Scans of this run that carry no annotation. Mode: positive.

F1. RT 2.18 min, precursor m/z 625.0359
Peak m/z|norm. int.
393.9708|2
413.9771|2
455.9890|3
475.9946|3
477.9899|5
540.0065|12
558.0154|4
622.0290|100
623.0314|20

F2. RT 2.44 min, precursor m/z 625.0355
Peak m/z|norm. int.
393.9693|2
475.9921|2
477.9901|5
540.0069|11
558.0166|4
622.0287|100
623.0324|20

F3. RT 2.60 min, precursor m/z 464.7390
Peak m/z|norm. int.
84.0801|12
102.0560|11
128.0683|18
129.1027|10
155.1150|16
191.1164|15
201.1221|33
252.1709|13
292.1973|10
318.2211|28
320.1950|15
362.2100|100
363.2126|21
379.2572|13
380.2164|16
381.2560|31
389.2165|11
423.2606|23
425.2399|38
449.2425|13

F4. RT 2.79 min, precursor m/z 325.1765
Peak m/z|norm. int.
70.0661|7
86.0955|7
125.0699|9
126.0575|13
169.1302|5
182.0468|11
207.1118|46
208.0254|6
208.1185|6
215.1344|6
225.1208|42
307.1629|7
325.1754|100

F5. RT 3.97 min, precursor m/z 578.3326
Peak m/z|norm. int.
120.0811|25
165.1035|23
215.1380|26
225.1223|26
295.1238|23
322.1723|26
347.1726|58
364.2024|25
418.2523|25
448.3444|50
449.3324|31
560.4412|23
578.3251|100

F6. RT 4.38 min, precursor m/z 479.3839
Peak m/z|norm. int.
72.0791|3
89.1054|3
100.0732|3
126.0919|3
128.1049|4
147.1195|2
154.1204|2
159.1187|2
171.1490|3
181.1003|2
185.1290|2
199.1486|2
208.1623|2
209.1286|2
213.1285|2
213.1713|3
227.1761|2
286.2039|2
293.2288|3
295.2403|2
310.2176|2
319.2427|4
320.2463|2
337.2531|7
338.2533|2
408.3258|22
409.3282|10
425.3533|52
426.3528|23
443.3629|35
444.3659|14
445.3607|4
461.3739|25
462.3784|8
463.3719|2
479.3839|100

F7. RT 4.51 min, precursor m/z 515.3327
Peak m/z|norm. int.
159.1197|8
430.3315|6
448.3448|5
513.1791|4
515.3341|100

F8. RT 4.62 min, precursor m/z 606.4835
Peak m/z|norm. int.
128.1055|6
199.1089|2
569.2481|5
570.4637|9
571.4680|4
588.4757|13
589.4706|8
606.4855|100

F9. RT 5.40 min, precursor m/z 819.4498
Peak m/z|norm. int.
269.0665|2
281.0616|1
299.0738|1
361.0737|15
362.0840|2
363.0895|1
431.2386|2
449.2636|3
819.4515|100

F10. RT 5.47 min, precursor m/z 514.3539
Peak m/z|norm. int.
413.2317|8
429.2345|16
430.2361|3
431.2470|7
432.2402|2
447.2418|21
448.2498|5
449.2579|9
450.2523|3
465.2523|32
466.2564|8
467.2602|7
468.2725|3
484.3459|3
494.2460|2
514.3542|100

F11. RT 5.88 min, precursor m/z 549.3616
Peak m/z|norm. int.
509.3214|3
549.3602|100

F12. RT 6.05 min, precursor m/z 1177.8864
Peak m/z|norm. int.
215.1790|3
339.2646|8
340.2680|3
355.2701|9
357.2788|100
358.2843|31
359.2868|7
373.2807|6
374.2786|3
375.2865|17
376.2976|4
785.5969|6
786.5864|3

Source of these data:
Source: Mus musculus
Instrument: maXis
Study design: Mice expressing Cre in ChAT or TH neurons were given DREADD stimulation or control injections, and fecal pellets (before and after injection) and cecal content were profiled by metabolomics. The design compares activated versus control mice, across time and gut site.
This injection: method: C18 UHPLC maXis positive; treatment: control (no stimulation); latitude and longitude as deposited: 34.15 N, 118.14 W; genotype: ChAT-Cre; extract: 50% methanol; material: fecal pellet; time: post-injection day 5
Study: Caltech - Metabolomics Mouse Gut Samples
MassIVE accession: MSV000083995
